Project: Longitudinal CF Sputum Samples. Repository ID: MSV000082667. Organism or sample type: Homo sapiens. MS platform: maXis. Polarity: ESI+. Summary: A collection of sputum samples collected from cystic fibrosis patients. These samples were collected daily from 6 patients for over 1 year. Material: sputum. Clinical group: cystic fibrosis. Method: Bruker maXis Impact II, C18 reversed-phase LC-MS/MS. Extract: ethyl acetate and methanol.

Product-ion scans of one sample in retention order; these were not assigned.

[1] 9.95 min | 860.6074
main peaks (over 25%)	184.0730 / 262.2523 / 518.4901 / 519.4930
other peaks (up to 25%)	124.9999 / 185.0761 / 186.0779 / 250.2579 / 263.2546 / 264.2694 / 280.2600 / 500.4793 / 501.4900 / 502.4891 / 520.5034 / 842.5977 / 843.5876 / 844.6019 / 856.7018 / 857.7258 / 858.6204 / 858.7148

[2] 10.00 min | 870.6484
main peaks (over 25%)	184.0734
other peaks (up to 25%)	86.0889 / 99.1136 / 146.9842 / 185.0777 / 186.1042 / 246.9304 / 311.3375 / 433.3293 / 508.5141 / 615.4458 / 667.5787 / 668.5840 / 669.6159 / 807.5149 / 809.5307 / 813.5703 / 814.5749 / 815.5798 / 849.6196 / 868.6902 / 870.6469

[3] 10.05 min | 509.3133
main peaks (over 25%)	252.2654 / 509.3133
other peaks (up to 25%)	165.0917 / 175.1523 / 177.1695 / 181.0809 / 184.0722 / 193.0771 / 221.2211 / 253.2664 / 263.0748 / 279.1591 / 283.2509 / 305.1979 / 330.3222 / 378.2063 / 451.2521 / 463.3652 / 502.3478

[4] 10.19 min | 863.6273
main peaks (over 25%)	184.0729 / 264.2648
other peaks (up to 25%)	146.9798 / 162.9607 / 185.0752 / 186.0759 / 193.0777 / 262.2521 / 305.9813 / 312.3140 / 389.2931 / 502.4929 / 503.4942 / 519.4974 / 520.5071 / 521.5115 / 541.5367 / 795.6112 / 802.5939 / 844.6273 / 859.5774 / 860.6246

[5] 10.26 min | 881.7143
main peaks (over 25%)	184.0731
other peaks (up to 25%)	185.0769 / 283.0268 / 820.6357 / 877.6886 / 878.6938 / 879.6967

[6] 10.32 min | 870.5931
main peaks (over 25%)	184.0724 / 870.5934
other peaks (up to 25%)	166.9968 / 180.1045 / 185.0784 / 221.2253 / 240.0468 / 305.9830 / 430.1570 / 517.2642 / 606.5656 / 667.5871 / 689.5793 / 725.5560 / 804.9554 / 809.5431 / 811.5640 / 813.5681 / 814.5941 / 815.5908 / 866.5802 / 868.6741

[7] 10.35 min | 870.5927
main peaks (over 25%)	184.0721 / 870.5851
other peaks (up to 25%)	157.0448 / 184.1645 / 186.0764 / 197.0928 / 305.9691 / 440.1600 / 453.2192 / 529.0507 / 629.2178 / 667.5942 / 687.5602 / 809.5560 / 811.5652 / 813.5793 / 814.5846 / 815.6046 / 815.6467 / 832.5254 / 868.6108 / 868.6785

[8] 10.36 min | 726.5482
main peaks (over 25%)	184.0734 / 337.2716 / 542.4902 / 585.5245 / 666.4805 / 667.4877
other peaks (up to 25%)	121.0993 / 146.9823 / 185.0772 / 338.2780 / 339.2888 / 361.2684 / 390.2797 / 392.2867 / 543.4949 / 544.4972 / 586.5290 / 587.5256 / 668.4886 / 669.4863 / 680.4576 / 726.5576

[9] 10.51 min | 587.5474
main peaks (over 25%)	587.5485
other peaks (up to 25%)	139.0791 / 149.1372 / 183.1029 / 205.0510 / 211.0918 / 225.0854 / 237.1784 / 253.0980 / 277.2195 / 281.1021 / 347.2122 / 377.1421 / 390.2903 / 445.0135 / 490.3826 / 584.4881 / 585.4920 / 585.6048

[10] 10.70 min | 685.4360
main peaks (over 25%)	250.2505 / 685.4340
other peaks (up to 25%)	95.0575 / 120.0914 / 121.1003 / 124.0893 / 127.0773 / 159.0646 / 170.0600 / 179.0680 / 184.0703 / 195.1003 / 249.2125 / 264.2704 / 265.2707 / 305.1253 / 314.2124 / 377.3540 / 392.2090 / 401.1739 / 505.4306 / 552.3232

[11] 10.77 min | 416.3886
main peaks (over 25%)	150.0892 / 416.3851
other peaks (up to 25%)	109.0611 / 125.0589 / 130.1583 / 149.1343 / 151.0896 / 153.0574 / 164.1073 / 182.1118 / 201.1065 / 256.1547 / 260.2407 / 263.1633 / 271.2420 / 357.2197

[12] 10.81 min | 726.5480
main peaks (over 25%)	146.9803 / 184.0723 / 337.2701 / 338.2783 / 339.2874 / 361.2734 / 542.4918 / 543.4943 / 585.5247 / 666.4809 / 667.4850 / 726.5509
other peaks (up to 25%)	237.1439 / 307.2959 / 390.2714 / 392.2987 / 544.5009 / 586.5232 / 587.5316 / 589.5658 / 669.4807 / 723.5089

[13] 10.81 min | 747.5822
main peaks (over 25%)	184.0726
other peaks (up to 25%)	185.0753 / 605.5485 / 606.5533 / 607.5534

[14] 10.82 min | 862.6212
main peaks (over 25%)	184.0739 / 264.2665 / 265.2666 / 502.4911 / 520.5081
other peaks (up to 25%)	186.0715 / 247.2425 / 252.2721 / 282.2857 / 503.5003 / 521.5146 / 522.5027 / 675.5251 / 677.5350 / 799.5263 / 800.5244 / 801.5291 / 844.6077 / 845.6271 / 858.5996 / 859.5912 / 860.5989

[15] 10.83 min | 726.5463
main peaks (over 25%)	146.9832 / 184.0732 / 337.2705 / 542.4906 / 543.4871 / 666.4786 / 667.4841
other peaks (up to 25%)	135.1130 / 185.0774 / 279.2695 / 338.2768 / 339.2879 / 361.2725 / 544.4851 / 585.5156 / 586.5270 / 587.5477 / 668.4795 / 669.4778 / 670.4819 / 680.4566 / 723.5169

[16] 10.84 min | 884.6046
main peaks (over 25%)	184.0723 / 884.6021
other peaks (up to 25%)	88.1106 / 145.0832 / 181.1227 / 185.0783 / 186.0793 / 197.1148 / 345.1680 / 367.1667 / 504.3395 / 508.4986 / 538.5236 / 539.5231 / 548.2783 / 553.2309 / 557.5172 / 631.5378 / 671.3317 / 675.6628 / 816.5896 / 880.7131

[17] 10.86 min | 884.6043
main peaks (over 25%)	184.0724 / 884.6044
other peaks (up to 25%)	128.0627 / 131.0651 / 185.0765 / 186.0784 / 207.0708 / 283.0164 / 322.0152 / 351.1357 / 353.1545 / 371.2068 / 466.2858 / 491.3665 / 630.5462 / 673.5748 / 756.5393 / 817.5776 / 880.7277 / 881.6750 / 881.7404 / 882.7061

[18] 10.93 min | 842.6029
main peaks (over 25%)	184.0738 / 783.5298 / 842.6019
other peaks (up to 25%)	86.0951 / 121.1032 / 146.9814 / 185.0761 / 186.0750 / 264.2686 / 505.5052 / 587.4867 / 637.5601 / 639.5668 / 659.5374 / 661.5586 / 663.5678 / 784.5255 / 785.5338 / 785.5851 / 787.5583 / 839.6429 / 840.6003

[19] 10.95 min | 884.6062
main peaks (over 25%)	884.6050
other peaks (up to 25%)	113.0607 / 184.0732 / 185.0738 / 186.0761 / 223.0920 / 254.1462 / 263.1292 / 267.1032 / 288.1248 / 351.1800 / 554.3958 / 625.5087 / 627.5344 / 760.5874 / 880.7119 / 881.7089 / 882.4903

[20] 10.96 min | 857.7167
main peaks (over 25%)	184.0731 / 264.2682 / 520.5073
other peaks (up to 25%)	185.0768 / 252.2671 / 282.2765 / 490.4991 / 502.4954 / 521.5112 / 675.5333 / 682.5555 / 799.5271 / 800.5208 / 844.6092 / 854.6921 / 855.6962 / 857.7138

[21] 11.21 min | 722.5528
main peaks (over 25%)	184.0724 / 722.5511
other peaks (up to 25%)	104.1050 / 125.0001 / 185.0738 / 186.0749 / 337.2711 / 542.4915 / 666.4822 / 720.5965

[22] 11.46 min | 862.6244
main peaks (over 25%)	184.0737 / 264.2678 / 520.5082 / 521.5059 / 844.6146
other peaks (up to 25%)	146.9807 / 181.0835 / 256.2637 / 265.2688 / 282.2782 / 283.2863 / 502.4961 / 503.5031 / 522.5289 / 540.5368 / 675.5359 / 676.5406 / 801.5236 / 845.6440 / 859.2172 / 859.6122 / 862.6295

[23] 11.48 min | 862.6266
main peaks (over 25%)	184.0735 / 264.2689 / 520.5071
other peaks (up to 25%)	146.9829 / 164.9889 / 252.2689 / 265.2702 / 266.2776 / 282.2765 / 284.2808 / 491.5063 / 502.4966 / 521.5130 / 522.5151 / 523.5251 / 540.5317 / 541.5369 / 676.5372 / 799.5151 / 844.6117 / 845.6285 / 862.6385

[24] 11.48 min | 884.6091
main peaks (over 25%)	184.0735 / 884.6097
other peaks (up to 25%)	97.0645 / 153.0329 / 185.0765 / 253.1355 / 355.2122 / 365.1777 / 391.2196 / 453.1566 / 510.3033 / 522.2915 / 526.3052 / 701.5618 / 757.5208 / 816.6033 / 825.5330 / 825.6727 / 830.5665 / 837.8975 / 881.7198 / 882.7069

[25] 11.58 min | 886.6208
main peaks (over 25%)	184.0724 / 884.6062 / 886.6157
other peaks (up to 25%)	97.0714 / 183.0824 / 185.0709 / 237.1183 / 282.7802 / 283.0125 / 311.1421 / 397.1810 / 481.2803 / 501.4730 / 530.2933 / 537.3362 / 541.3296 / 553.4448 / 602.5626 / 689.4634 / 725.6606 / 818.6102 / 820.5017

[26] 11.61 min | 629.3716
main peaks (over 25%)	629.3676
other peaks (up to 25%)	97.0677 / 139.0766 / 179.1036 / 195.0934 / 197.0775 / 205.0238 / 211.0943 / 237.1084 / 277.1395 / 282.2778 / 283.2370 / 317.1789 / 330.1006 / 337.1671 / 367.2216 / 377.1435 / 382.1891 / 528.3689 / 543.4055 / 627.3240 / 627.5323

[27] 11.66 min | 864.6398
main peaks (over 25%)	184.0735 / 264.2679 / 520.5070 / 521.5159 / 522.5264 / 523.5275 / 540.5333 / 541.5388
other peaks (up to 25%)	282.2780 / 284.2979 / 285.2916 / 302.3012 / 490.4899 / 502.4980 / 520.5809 / 522.5895 / 542.5410 / 796.5253 / 808.5750 / 844.6307 / 845.6223 / 862.6401

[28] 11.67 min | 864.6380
main peaks (over 25%)	184.0722 / 264.2679 / 520.5084 / 521.5103 / 522.5267 / 523.5264 / 540.5339 / 541.5409
other peaks (up to 25%)	252.2643 / 256.2578 / 265.2706 / 284.2924 / 285.2909 / 302.3058 / 502.5002 / 503.5031 / 524.5220 / 542.5490 / 794.5919 / 808.5852 / 844.6287 / 861.6104

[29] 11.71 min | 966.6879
main peaks (over 25%)	264.2694 / 628.6006 / 952.7070 / 966.6801
other peaks (up to 25%)	253.2711 / 262.2500 / 265.2694 / 282.2784 / 321.1775 / 419.2587 / 598.5871 / 610.5897 / 611.5972 / 612.6054 / 629.6042 / 646.6159 / 649.4988 / 791.6718 / 794.6011 / 816.6056 / 899.6271 / 952.8132

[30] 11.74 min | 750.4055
main peaks (over 25%)	184.0729 / 361.2736 / 709.3785 / 710.3832 / 711.3781
other peaks (up to 25%)	164.0066 / 185.0792 / 203.1772 / 269.2256 / 362.2794 / 392.2872 / 439.2236 / 605.5536 / 606.5604 / 607.5719 / 611.5367 / 709.5135 / 712.3799 / 713.3868 / 747.6013 / 748.5190 / 748.6113

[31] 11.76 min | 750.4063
main peaks (over 25%)	184.0731 / 361.2715 / 709.3803 / 710.3851 / 711.3817
other peaks (up to 25%)	97.0659 / 164.0096 / 185.0766 / 203.1808 / 269.2224 / 307.2998 / 362.2750 / 392.2938 / 605.5461 / 606.5496 / 611.5361 / 705.4821 / 712.3817 / 748.5269

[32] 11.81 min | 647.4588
main peaks (over 25%)	647.4614
other peaks (up to 25%)	189.1640 / 347.1763 / 348.1728 / 404.2466 / 441.2878 / 442.2787 / 442.3107 / 581.2957

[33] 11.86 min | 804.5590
main peaks (over 25%)	184.0738
other peaks (up to 25%)	86.0942 / 146.9820 / 147.0605 / 165.9955 / 334.1703 / 465.2074 / 602.5043 / 621.4900 / 622.4871 / 623.4944 / 743.5000 / 746.4906 / 749.5066 / 759.5376 / 802.5658 / 804.5708

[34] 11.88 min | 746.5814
main peaks (over 25%)	184.0745
other peaks (up to 25%)	91.0575 / 163.9995 / 184.1141 / 191.1390 / 191.1928 / 203.1780 / 245.2310 / 263.2325 / 306.2824 / 327.1393 / 329.1574 / 361.2736 / 465.3102 / 603.5500 / 605.5519 / 606.5513 / 607.5559 / 709.3796 / 710.4203 / 726.5742 / 744.5891

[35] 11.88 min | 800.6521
main peaks (over 25%)	184.0737
other peaks (up to 25%)	146.9812 / 164.0032 / 166.0098 / 185.0774 / 187.0764 / 195.0306 / 253.2585 / 313.2798 / 563.4310 / 621.4941 / 725.5689 / 745.4850 / 755.5118 / 757.5211 / 758.5261 / 759.4992 / 778.6008 / 789.6085 / 796.6284 / 798.6323 / 800.6471

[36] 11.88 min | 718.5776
main peaks (over 25%)	184.0735
other peaks (up to 25%)	86.0952 / 125.0054 / 152.1224 / 164.0133 / 184.1292 / 185.0780 / 186.0813 / 205.0806 / 264.2704 / 282.2800 / 300.2897 / 339.2928 / 484.2884 / 547.2799 / 581.5125 / 597.5218 / 679.4720 / 716.5848 / 718.5793

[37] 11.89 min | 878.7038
main peaks (over 25%)	184.0728
other peaks (up to 25%)	87.0998 / 143.0061 / 184.1290 / 187.0104 / 207.1367 / 264.2679 / 319.2243 / 524.3200 / 534.5245 / 535.5295 / 696.5784 / 749.5903 / 808.5836 / 817.6273 / 843.5358 / 858.6534 / 876.6717 / 878.7126

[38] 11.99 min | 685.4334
main peaks (over 25%)	685.4325
other peaks (up to 25%)	109.1036 / 115.0752 / 123.0451 / 123.0662 / 137.0531 / 179.1020 / 181.0809 / 183.0633 / 184.0677 / 197.0990 / 261.1073 / 275.1591 / 283.1298 / 287.0880 / 295.1614 / 312.1836 / 341.1524 / 357.2279 / 368.2077 / 369.2221 / 405.1911

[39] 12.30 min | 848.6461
main peaks (over 25%)	184.0730 / 789.5741 / 846.6265 / 848.6470
other peaks (up to 25%)	125.0000 / 146.9834 / 355.0710 / 641.5782 / 665.5951 / 723.4890 / 731.4914 / 782.5638 / 785.5424 / 787.5558 / 788.5636 / 790.5865 / 791.5884 / 792.5873 / 808.0017 / 844.6109 / 845.6932 / 846.6959

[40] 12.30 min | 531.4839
main peaks (over 25%)	531.4827
other peaks (up to 25%)	111.0819 / 121.0978 / 123.1155 / 132.1059 / 135.1162 / 165.0517 / 179.1037 / 181.0870 / 191.1063 / 201.1594 / 213.0924 / 224.1050 / 252.2680 / 253.1067 / 273.1246 / 283.2664 / 297.1313 / 319.2183 / 423.2448 / 471.3763 / 529.4248

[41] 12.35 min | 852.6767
main peaks (over 25%)	184.0727
other peaks (up to 25%)	146.9813 / 185.0746 / 264.2668 / 308.1799 / 440.2240 / 441.2071 / 643.5986 / 651.5400 / 673.5339 / 723.4775 / 783.5692 / 784.5847 / 789.5873 / 790.5844 / 791.5774 / 792.5850 / 848.6500 / 849.6459 / 849.6878 / 850.6594 / 852.6711

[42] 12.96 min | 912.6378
main peaks (over 25%)	912.6389
other peaks (up to 25%)	231.0586 / 243.0166 / 283.0156 / 284.0160 / 285.1480 / 306.0052 / 425.2480 / 430.2211 / 523.2766 / 525.3270 / 633.4127 / 739.5140 / 743.5906 / 790.6013 / 842.6165 / 854.6658 / 855.6730 / 909.7339 / 910.4404 / 910.5206 / 910.6344

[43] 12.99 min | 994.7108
main peaks (over 25%)	992.7016 / 994.7120
other peaks (up to 25%)	146.9821 / 191.0684 / 206.0932 / 267.1202 / 377.1506 / 450.2518 / 666.6335 / 697.5319 / 715.5413 / 726.5848 / 766.5717 / 782.5731 / 790.5903 / 792.5797 / 794.6014 / 808.5812 / 809.5643 / 858.6116 / 990.6862 / 991.6786

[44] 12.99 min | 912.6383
main peaks (over 25%)	912.6359
other peaks (up to 25%)	104.1077 / 184.0724 / 239.0866 / 277.0964 / 283.0204 / 297.2464 / 356.2860 / 360.0188 / 467.2525 / 655.5566 / 670.4727 / 695.4530 / 725.5451 / 787.5527 / 791.5742 / 842.6172 / 844.6074 / 848.6372 / 908.5187 / 909.5462 / 910.5767

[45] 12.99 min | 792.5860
main peaks (over 25%)	184.0730
other peaks (up to 25%)	86.0968 / 146.9814 / 185.0757 / 186.0797 / 587.5381 / 588.5406 / 589.5485 / 609.5181 / 731.4976 / 732.4971 / 733.5139 / 734.5129 / 735.5244 / 736.5308 / 788.6070 / 789.6158 / 790.5720 / 792.5840

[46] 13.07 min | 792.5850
main peaks (over 25%)	184.0726
other peaks (up to 25%)	86.0950 / 146.9814 / 185.0755 / 587.5369 / 609.5173 / 610.5222 / 731.4959 / 732.4932 / 733.5098 / 734.5166 / 735.5250 / 736.5280 / 737.5354 / 788.6158 / 789.6166 / 790.5583 / 792.5856

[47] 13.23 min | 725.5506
main peaks (over 25%)	146.9822 / 184.0732 / 337.2718 / 361.2740 / 362.2728 / 523.4718 / 542.4864 / 543.4954 / 545.4512 / 666.4827 / 667.4860 / 669.4476 / 725.5535
other peaks (up to 25%)	203.1786 / 338.2753 / 364.2605 / 540.4778 / 585.5231 / 664.4703 / 665.4642 / 685.4335 / 723.5436

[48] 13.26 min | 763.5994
main peaks (over 25%)	184.0727 / 760.5811
other peaks (up to 25%)	185.0753 / 186.0762 / 707.4951 / 708.4996 / 759.5709 / 761.5852 / 763.6028

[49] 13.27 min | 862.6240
main peaks (over 25%)	184.0731 / 520.5040
other peaks (up to 25%)	146.9803 / 185.0787 / 264.2676 / 282.2745 / 285.9923 / 502.5005 / 504.3349 / 504.3674 / 521.5095 / 603.5330 / 605.5511 / 606.5491 / 655.5761 / 733.5167 / 792.6054 / 796.5114 / 845.6201 / 860.5104 / 860.6155 / 862.6243

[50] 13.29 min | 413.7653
main peaks (over 25%)	86.0958 / 184.0738 / 185.0083 / 189.0053 / 203.0223 / 335.1713
other peaks (up to 25%)	109.1018 / 165.0235 / 176.9897 / 191.0010 / 199.0094 / 199.0601 / 239.1085 / 239.2360 / 240.0958 / 241.0645 / 256.0092 / 279.2668 / 335.2993 / 336.1602 / 337.1642 / 353.1769

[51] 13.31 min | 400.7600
main peaks (over 25%)	184.0723
other peaks (up to 25%)	104.1055 / 128.1085 / 160.0269 / 181.0534 / 205.0098 / 253.1069 / 256.0015 / 264.2696 / 274.0144 / 302.1571 / 319.1530 / 333.1462 / 334.1602 / 335.1661 / 336.1721 / 345.3478 / 347.1927 / 370.2379 / 379.2514 / 388.2513 / 389.2548

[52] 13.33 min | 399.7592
main peaks (over 25%)	184.0727 / 256.0011 / 264.2635 / 274.0134 / 335.1641 / 370.2453
other peaks (up to 25%)	86.0985 / 124.9976 / 167.0331 / 185.0783 / 237.9896 / 257.0081 / 265.2758 / 312.0319 / 333.1543 / 336.1769 / 351.1566 / 353.1766 / 379.2508 / 379.7490 / 380.2558 / 389.2605

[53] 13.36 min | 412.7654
main peaks (over 25%)	163.0128 / 184.0715 / 333.1528 / 335.1665 / 337.2118 / 338.2066 / 339.2172 / 353.1782
other peaks (up to 25%)	86.0984 / 97.1025 / 124.9987 / 256.0047 / 312.0289 / 313.0293 / 319.1927 / 327.1581 / 336.1684 / 343.1932 / 351.1613 / 355.2108 / 357.2292 / 368.3518

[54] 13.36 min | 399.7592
main peaks (over 25%)	184.0720 / 255.9996 / 264.2666 / 274.0150 / 335.1678 / 337.2074 / 370.2447
other peaks (up to 25%)	125.0004 / 154.9553 / 185.0096 / 213.9525 / 214.9386 / 258.0107 / 319.1938 / 331.2119 / 338.2071 / 339.2159 / 355.2046 / 357.2255 / 370.7538 / 388.2562 / 389.2630

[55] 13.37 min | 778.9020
main peaks (over 25%)	184.0727 / 361.2745 / 387.2848 / 633.3546 / 633.8585 / 634.3568 / 775.6415
other peaks (up to 25%)	185.0736 / 264.2696 / 388.2924 / 389.3045 / 390.2704 / 392.2946 / 418.3052 / 520.5074 / 637.5647 / 638.5770 / 639.5671 / 721.4748 / 769.8946 / 776.6391 / 778.9042

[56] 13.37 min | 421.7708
main peaks (over 25%)	184.0751 / 213.9561 / 333.1468 / 335.1656 / 337.1902 / 339.2195 / 351.1627 / 353.1777 / 355.1914 / 359.1723 / 375.2222
other peaks (up to 25%)	124.9979 / 181.0273 / 331.2178 / 332.2282 / 336.1607 / 338.2033 / 343.1876 / 354.1770 / 361.2108 / 369.2001 / 370.2429

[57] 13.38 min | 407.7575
main peaks (over 25%)	184.0718 / 333.1495 / 335.1646 / 337.2033
other peaks (up to 25%)	104.1049 / 124.9970 / 163.0161 / 216.9773 / 264.2625 / 309.1500 / 311.1689 / 319.1915 / 327.1653 / 331.2180 / 336.1764 / 337.1738 / 338.2049 / 339.2185 / 347.1896 / 353.1686 / 355.1985 / 369.2075

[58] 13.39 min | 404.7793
main peaks (over 25%)	124.9988 / 184.0725 / 319.1934 / 335.1662 / 337.2040 / 338.2084
other peaks (up to 25%)	163.0162 / 177.0220 / 213.9559 / 216.9777 / 251.9733 / 258.0418 / 293.1758 / 311.1935 / 329.2010 / 333.1511 / 336.1699 / 339.2153 / 353.1754 / 355.2140 / 356.2224 / 359.1619

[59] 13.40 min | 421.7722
main peaks (over 25%)	86.0942 / 163.0164 / 184.0747 / 335.1646 / 336.1715 / 337.1829 / 339.2187 / 353.1848 / 355.1911 / 357.2267
other peaks (up to 25%)	104.1091 / 164.0193 / 195.9471 / 215.9571 / 226.9403 / 312.0210 / 333.1460 / 343.1917 / 351.1608 / 354.1823 / 356.1917 / 370.2439

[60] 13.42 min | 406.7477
main peaks (over 25%)	184.0727 / 319.1935 / 335.1643 / 337.2022
other peaks (up to 25%)	86.0975 / 95.0861 / 104.1066 / 124.9979 / 163.0120 / 181.0299 / 240.0301 / 255.0629 / 321.2108 / 327.1596 / 331.1325 / 331.2097 / 333.1486 / 336.1683 / 338.2061 / 339.2210 / 353.1788 / 355.1940

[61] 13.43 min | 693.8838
main peaks (over 25%)	184.0720 / 665.0223 / 665.1860 / 665.3584 / 693.8823
other peaks (up to 25%)	120.0805 / 136.0768 / 159.0773 / 175.1168 / 185.0909 / 312.1924 / 366.1422 / 413.2448 / 420.0615 / 466.2801 / 600.0964 / 630.6154 / 664.8613 / 665.8616 / 679.0588 / 690.8724 / 692.3480

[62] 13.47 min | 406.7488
main peaks (over 25%)	184.0734 / 319.1957 / 335.1654 / 337.2060 / 353.1809
other peaks (up to 25%)	86.0949 / 163.0163 / 181.0248 / 255.9980 / 263.1537 / 309.1516 / 320.1960 / 331.1330 / 333.1494 / 334.1514 / 336.1749 / 338.2059 / 339.2172 / 347.1905 / 351.1650 / 355.2036 / 356.2001

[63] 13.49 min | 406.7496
main peaks (over 25%)	163.0138 / 184.0756 / 255.9988 / 312.0320 / 319.1882 / 333.1517 / 335.1659 / 336.1649 / 337.2039 / 338.2000 / 353.1715 / 355.1997
other peaks (up to 25%)	152.9876 / 170.9093 / 190.9415 / 200.9940 / 213.0478 / 302.8516 / 311.1902 / 331.2086 / 336.8161 / 385.7837
